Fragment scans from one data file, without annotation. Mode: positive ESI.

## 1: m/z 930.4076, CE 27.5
mz: [338.1385, 323.1151, 322.1074, 321.0956, 308.0916, 306.1129, 294.1124]
i: [999, 311, 108, 11, 44, 16, 86]

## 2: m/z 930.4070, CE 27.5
mz: [338.1385, 336.1225, 323.1152, 322.1073, 308.0919, 306.1121, 294.1123]
i: [999, 13, 305, 111, 44, 21, 97]

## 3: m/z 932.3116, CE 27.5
mz: [932.3091, 335.1095, 334.1071, 320.0900, 319.0836, 318.0758, 304.0601, 302.0807, 290.0808]
i: [428, 14, 999, 18, 558, 158, 110, 30, 117]

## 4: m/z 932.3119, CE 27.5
mz: [932.3094, 350.1042, 336.1230, 335.1126, 334.1073, 320.0901, 319.0838, 318.0764, 308.0927, 304.0596, 302.0826, 290.0814]
i: [410, 13, 38, 34, 999, 100, 516, 119, 31, 111, 31, 99]

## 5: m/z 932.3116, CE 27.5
mz: [932.3091, 335.1095, 334.1071, 320.0900, 319.0836, 318.0758, 304.0601, 302.0807, 290.0808]
i: [428, 14, 999, 18, 558, 158, 110, 30, 117]

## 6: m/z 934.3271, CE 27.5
mz: [336.1228, 335.1112, 334.1074, 322.1073, 321.0989, 320.0909, 319.0837, 318.0773, 307.0841, 292.0968, 290.0809]
i: [999, 40, 88, 170, 66, 101, 49, 11, 16, 23, 12]

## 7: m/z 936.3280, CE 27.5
mz: [936.3281, 334.1073, 320.0918, 319.0839, 318.0759, 304.0604, 302.0806, 290.0814]
i: [528, 999, 25, 542, 123, 74, 24, 81]

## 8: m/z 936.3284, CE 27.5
mz: [936.3283, 334.1071, 319.0837, 318.0758, 304.0598, 302.0807, 290.0810]
i: [478, 999, 503, 113, 76, 17, 79]

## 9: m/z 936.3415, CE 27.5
mz: [936.3424, 516.2032, 338.1382, 337.1262, 336.1227, 335.1102, 334.1074, 323.1154, 322.1066, 321.0961, 320.0902, 319.0840, 318.0757, 304.0607, 302.0812, 294.1113, 290.0809]
i: [736, 19, 362, 88, 113, 34, 999, 102, 63, 18, 48, 550, 126, 89, 28, 20, 96]

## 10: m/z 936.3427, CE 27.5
mz: [936.3434, 352.1546, 338.1382, 337.1315, 336.1230, 335.1106, 334.1072, 322.1086, 320.0897, 319.0839, 318.0759, 308.1277, 304.0603, 302.0806, 290.0808]
i: [738, 65, 16, 21, 41, 12, 999, 19, 26, 576, 122, 10, 95, 31, 97]

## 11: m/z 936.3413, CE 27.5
mz: [936.3362, 334.1072, 320.0921, 319.0838, 318.0760, 304.0604, 302.0813, 290.0809, 86.0965]
i: [580, 999, 37, 523, 121, 72, 32, 98, 16]

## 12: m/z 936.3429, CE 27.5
mz: [936.3433, 352.1539, 337.1302, 336.1228, 335.1100, 334.1072, 322.1070, 320.0901, 319.0838, 318.0760, 304.0602, 302.0811, 290.0810]
i: [678, 95, 51, 67, 11, 999, 20, 24, 538, 123, 78, 23, 87]

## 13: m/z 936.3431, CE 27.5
mz: [936.3442, 352.1546, 338.1382, 337.1306, 336.1232, 334.1072, 322.1070, 321.0968, 320.0910, 319.0838, 318.0761, 308.1283, 304.0605, 302.0809, 290.0810]
i: [708, 94, 16, 37, 52, 999, 16, 10, 16, 540, 121, 13, 81, 24, 99]

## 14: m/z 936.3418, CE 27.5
mz: [936.3426, 352.1543, 336.1227, 334.1073, 320.0923, 319.0840, 318.0756, 304.0602, 302.0822, 290.0810]
i: [684, 39, 14, 999, 32, 559, 128, 70, 31, 99]

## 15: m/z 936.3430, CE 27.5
mz: [936.3431, 352.1545, 338.1382, 336.1220, 334.1071, 320.0915, 319.0838, 318.0758, 304.0601, 302.0803, 290.0810]
i: [690, 12, 24, 29, 999, 22, 581, 132, 82, 28, 96]

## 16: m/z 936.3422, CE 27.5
mz: [936.3432, 334.1072, 322.1072, 320.0911, 319.0839, 318.0759, 304.0601, 302.0806, 290.0811]
i: [630, 999, 11, 10, 599, 109, 95, 29, 88]

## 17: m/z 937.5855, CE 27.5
mz: [937.5857, 810.2794, 696.4368, 405.1330, 302.8078, 88.8866, 69.0184]
i: [999, 41, 48, 176, 43, 35, 34]

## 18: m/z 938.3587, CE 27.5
mz: [938.3574, 336.1227, 335.1099, 334.1068, 321.0991, 320.0908, 319.0833, 292.0967]
i: [221, 999, 42, 62, 106, 147, 33, 44]

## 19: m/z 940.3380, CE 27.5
mz: [940.3378, 334.1072, 319.0839, 318.0760, 304.0603, 302.0807, 290.0810]
i: [559, 999, 581, 137, 101, 27, 105]

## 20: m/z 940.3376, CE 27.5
mz: [940.3381, 334.1072, 319.0838, 318.0760, 304.0602, 302.0806, 290.0807]
i: [852, 999, 559, 137, 82, 27, 103]

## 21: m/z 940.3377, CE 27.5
mz: [940.3387, 334.1074, 319.0839, 319.0479, 318.0761, 304.0602, 302.0825, 290.0811]
i: [554, 999, 544, 15, 132, 101, 29, 111]

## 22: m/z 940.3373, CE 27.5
mz: [940.3375, 334.1071, 319.0837, 318.0762, 304.0603, 302.0812, 290.0807]
i: [666, 999, 539, 117, 89, 29, 96]

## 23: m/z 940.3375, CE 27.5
mz: [940.3384, 334.1073, 319.0839, 318.0758, 304.0601, 302.0817, 290.0810]
i: [756, 999, 559, 125, 95, 29, 96]

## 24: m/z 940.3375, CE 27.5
mz: [940.3375, 334.1071, 319.0838, 318.0760, 304.0603, 302.0805, 290.0808]
i: [519, 999, 574, 124, 90, 35, 106]

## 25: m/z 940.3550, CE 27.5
mz: [940.3510, 334.1073, 320.0924, 319.0840, 318.0759, 304.0600, 302.0813, 290.0814]
i: [120, 999, 29, 420, 121, 73, 28, 100]

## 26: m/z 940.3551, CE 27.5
mz: [940.3561, 334.1076, 320.0926, 319.0841, 318.0768, 304.0605, 302.0812, 290.0814]
i: [126, 999, 17, 460, 114, 74, 32, 81]

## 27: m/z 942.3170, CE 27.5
mz: [942.3176, 834.2677, 672.2063, 540.1638, 404.1125, 386.1021, 334.1072, 320.0901, 319.0838, 318.0752, 304.0614, 290.0813, 174.0542]
i: [517, 31, 34, 36, 21, 32, 999, 27, 322, 61, 36, 41, 17]

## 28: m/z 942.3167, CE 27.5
mz: [942.3172, 334.1072, 319.0838, 318.0760, 304.0602, 302.0809, 290.0809]
i: [491, 999, 559, 133, 90, 34, 94]

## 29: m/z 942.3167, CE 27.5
mz: [942.3163, 336.1211, 335.1110, 334.1071, 320.0910, 319.0837, 318.0758, 304.0598, 302.0817, 290.0812]
i: [480, 16, 12, 999, 110, 549, 132, 79, 31, 95]

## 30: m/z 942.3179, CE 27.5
mz: [942.3165, 336.1231, 334.1072, 321.0970, 320.0910, 319.0839, 318.0760, 304.0602, 302.0812, 290.0812]
i: [493, 24, 999, 11, 22, 540, 125, 98, 29, 102]

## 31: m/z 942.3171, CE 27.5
mz: [942.3145, 336.1230, 334.1073, 321.0980, 320.0917, 319.0838, 318.0758, 304.0603, 302.0811, 290.0811]
i: [519, 57, 999, 20, 302, 524, 132, 98, 33, 86]

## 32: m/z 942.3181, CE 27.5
mz: [336.1228, 335.1094, 334.1073, 323.1275, 321.0988, 320.0914, 319.0837, 318.0766, 309.1096, 306.0753, 304.0602, 302.0830, 292.0960, 291.0989, 290.0809, 285.1224, 273.1233, 259.0753, 255.1116, 243.1123, 227.1167, 131.0496]
i: [830, 40, 999, 44, 180, 590, 493, 135, 11, 13, 72, 13, 60, 37, 90, 40, 215, 12, 46, 50, 15, 11]

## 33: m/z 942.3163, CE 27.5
mz: [942.3176, 334.1072, 320.0916, 319.0838, 318.0760, 304.0603, 302.0809, 290.0809]
i: [500, 999, 15, 553, 129, 99, 31, 104]

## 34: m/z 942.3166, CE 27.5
mz: [942.3132, 640.3009, 350.1018, 336.1222, 336.0858, 335.1120, 334.1073, 322.1065, 320.0916, 319.0839, 318.0761, 304.0604, 302.0811, 290.0810]
i: [541, 31, 12, 35, 11, 24, 999, 12, 305, 621, 149, 91, 27, 109]

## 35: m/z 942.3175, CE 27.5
mz: [942.3168, 336.1224, 335.1110, 334.1071, 320.0915, 319.0838, 318.0759, 304.0602, 302.0809, 292.0968, 290.0807]
i: [576, 27, 11, 999, 476, 541, 121, 84, 22, 18, 90]

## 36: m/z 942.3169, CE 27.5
mz: [942.3162, 640.3036, 334.1072, 320.0913, 319.0838, 318.0761, 304.0603, 302.0807, 290.0809]
i: [506, 14, 999, 37, 549, 134, 100, 34, 95]

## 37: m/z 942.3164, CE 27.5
mz: [942.3186, 336.1228, 334.1072, 320.0912, 319.0839, 318.0760, 304.0605, 302.0807, 290.0809]
i: [497, 20, 999, 39, 540, 132, 85, 23, 98]

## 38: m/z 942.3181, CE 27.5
mz: [336.1228, 335.1094, 334.1073, 323.1275, 321.0988, 320.0914, 319.0837, 318.0766, 309.1096, 306.0753, 304.0602, 302.0830, 292.0960, 291.0989, 290.0809, 285.1224, 273.1233, 259.0753, 255.1116, 243.1123, 227.1167, 131.0496]
i: [830, 40, 999, 44, 180, 590, 493, 135, 11, 13, 72, 13, 60, 37, 90, 40, 215, 12, 46, 50, 15, 11]

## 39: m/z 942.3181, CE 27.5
mz: [336.1228, 335.1094, 334.1073, 323.1275, 321.0988, 320.0914, 319.0837, 318.0766, 309.1096, 306.0753, 304.0602, 302.0830, 292.0960, 291.0989, 290.0809, 285.1224, 273.1233, 259.0753, 255.1116, 243.1123, 227.1167, 131.0496]
i: [830, 40, 999, 44, 180, 590, 493, 135, 11, 13, 72, 13, 60, 37, 90, 40, 215, 12, 46, 50, 15, 11]

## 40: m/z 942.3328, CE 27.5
mz: [336.1234, 320.0916, 292.0965]
i: [15, 999, 38]

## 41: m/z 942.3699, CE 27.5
mz: [336.1229, 334.1068, 321.0995, 320.0918, 319.0835, 306.0759, 304.0960, 292.0964]
i: [999, 34, 296, 129, 15, 34, 19, 92]

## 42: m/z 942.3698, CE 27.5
mz: [336.1227, 334.1071, 321.0994, 320.0915, 319.0838, 306.0760, 304.0948, 292.0965]
i: [999, 29, 281, 118, 11, 34, 14, 97]

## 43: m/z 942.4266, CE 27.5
mz: [670.3094, 368.1852, 336.1232, 334.1072, 323.1276, 320.0912, 319.0837, 318.0765, 304.0608, 303.1327, 299.1384, 291.1020, 290.0797, 285.1236, 273.1230, 263.1069, 259.0754, 256.1204, 255.1127, 243.1130, 227.1179, 213.1021]
i: [76, 51, 138, 994, 267, 289, 544, 107, 88, 91, 42, 196, 87, 266, 999, 45, 94, 48, 218, 275, 144, 68]

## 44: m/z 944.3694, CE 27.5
mz: [944.3624, 338.1384, 337.1251, 336.1221, 334.1066, 323.1150, 322.1070, 321.0972, 320.0912, 319.0840, 308.0916, 306.1115, 294.1126]
i: [133, 999, 27, 36, 29, 317, 134, 18, 16, 12, 41, 21, 87]

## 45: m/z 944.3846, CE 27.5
mz: [338.1377, 337.1266, 336.1228, 335.1106, 334.1071, 323.1150, 322.1051, 321.0993, 320.0915, 319.0829, 306.0768, 304.0961, 292.0964]
i: [123, 51, 999, 32, 38, 34, 28, 281, 137, 20, 27, 20, 93]

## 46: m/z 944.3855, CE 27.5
mz: [338.1349, 337.1262, 336.1229, 323.1125, 322.1034, 321.0995, 320.0918, 306.0757, 304.0965, 292.0967]
i: [55, 72, 999, 16, 28, 292, 123, 31, 13, 103]

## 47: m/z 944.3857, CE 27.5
mz: [338.1323, 337.1264, 336.1229, 322.1033, 321.0994, 320.0919, 306.0755, 304.0979, 292.0964]
i: [27, 64, 999, 19, 287, 122, 35, 11, 94]

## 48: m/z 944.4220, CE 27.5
mz: [352.1543, 338.1367, 337.1306, 336.1229, 335.1128, 334.1060, 322.1071, 321.0989, 320.1282, 320.0906, 308.1281]
i: [999, 15, 316, 228, 11, 11, 49, 25, 22, 28, 115]

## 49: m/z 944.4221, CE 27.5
mz: [352.1542, 338.1357, 337.1305, 336.1227, 334.1066, 322.1071, 321.0984, 320.1281, 320.0906, 308.1278]
i: [999, 13, 298, 198, 11, 62, 11, 25, 16, 118]

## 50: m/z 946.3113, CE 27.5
mz: [946.3112, 336.1227, 335.1101, 334.1071, 320.0909, 319.0837, 318.0758, 304.0602, 302.0809, 290.0812]
i: [537, 32, 19, 999, 38, 558, 122, 95, 34, 96]

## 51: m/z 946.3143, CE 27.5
mz: [946.3125, 336.1203, 334.1073, 320.0898, 319.0840, 318.0762, 304.0602, 302.0809, 290.0807]
i: [556, 25, 999, 26, 556, 131, 98, 37, 111]

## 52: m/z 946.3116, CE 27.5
mz: [946.3113, 336.1212, 334.1071, 320.0911, 319.0838, 318.0759, 304.0602, 302.0809, 290.0810]
i: [550, 10, 999, 44, 571, 128, 97, 31, 98]

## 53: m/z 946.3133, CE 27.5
mz: [946.3115, 336.1219, 335.1125, 334.1073, 321.0970, 320.0910, 319.0838, 318.0759, 304.0605, 302.0814, 290.0807, 137.0598]
i: [562, 51, 25, 999, 13, 65, 541, 130, 93, 38, 93, 10]

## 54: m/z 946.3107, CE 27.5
mz: [946.3120, 334.1071, 319.0837, 318.0760, 304.0602, 302.0809, 290.0810]
i: [524, 999, 560, 136, 100, 32, 111]

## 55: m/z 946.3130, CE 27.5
mz: [946.3123, 334.1073, 319.0839, 318.0760, 304.0605, 302.0810, 290.0811]
i: [470, 999, 583, 137, 97, 32, 117]

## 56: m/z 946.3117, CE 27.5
mz: [946.3123, 334.1072, 319.0838, 318.0759, 304.0603, 302.0812, 290.0808]
i: [483, 999, 551, 125, 102, 32, 108]

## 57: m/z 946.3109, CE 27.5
mz: [946.3121, 334.1072, 319.0840, 318.0760, 304.0604, 302.0810, 290.0811]
i: [535, 999, 549, 122, 95, 30, 96]

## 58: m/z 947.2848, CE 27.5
mz: [947.2824, 340.1171, 336.1209, 335.1107, 334.1071, 325.0934, 320.0910, 319.0838, 318.0756, 304.0599, 302.0808, 290.0812]
i: [530, 52, 25, 65, 999, 40, 54, 460, 104, 94, 20, 80]

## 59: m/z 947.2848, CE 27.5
mz: [947.2824, 340.1171, 336.1209, 335.1107, 334.1071, 325.0934, 320.0910, 319.0838, 318.0756, 304.0599, 302.0808, 290.0812]
i: [530, 52, 25, 65, 999, 40, 54, 460, 104, 94, 20, 80]

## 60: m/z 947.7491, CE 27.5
mz: [947.7490, 474.3787, 456.3680, 412.3790, 369.3004, 313.2734, 236.1490, 162.1129, 144.1018, 113.0599, 85.1014, 71.0862]
i: [69, 939, 152, 19, 10, 16, 999, 18, 106, 13, 12, 13]

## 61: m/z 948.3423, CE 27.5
mz: [948.3422, 336.1217, 334.1071, 320.0919, 319.0837, 318.0759, 304.0601, 302.0806, 290.0808, 167.0705, 137.0592]
i: [699, 12, 999, 27, 584, 128, 99, 33, 117, 20, 16]

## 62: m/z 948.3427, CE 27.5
mz: [948.3425, 336.1219, 334.1073, 320.0908, 319.0838, 318.0761, 304.0602, 302.0811, 290.0814, 70.0656]
i: [634, 21, 999, 28, 577, 123, 89, 28, 108, 15]

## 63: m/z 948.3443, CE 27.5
mz: [948.3400, 797.5186, 427.1749, 367.1546, 336.1227, 335.1132, 334.1072, 322.1054, 321.1025, 320.0909, 319.0837, 318.0758, 304.0601, 302.0821, 290.0807, 205.0863, 199.0756, 181.0868]
i: [700, 11, 11, 47, 668, 11, 999, 10, 37, 106, 631, 148, 93, 27, 117, 29, 15, 36]

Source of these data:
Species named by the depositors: Coptis chinensis
Acquired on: Q Exactive
Project: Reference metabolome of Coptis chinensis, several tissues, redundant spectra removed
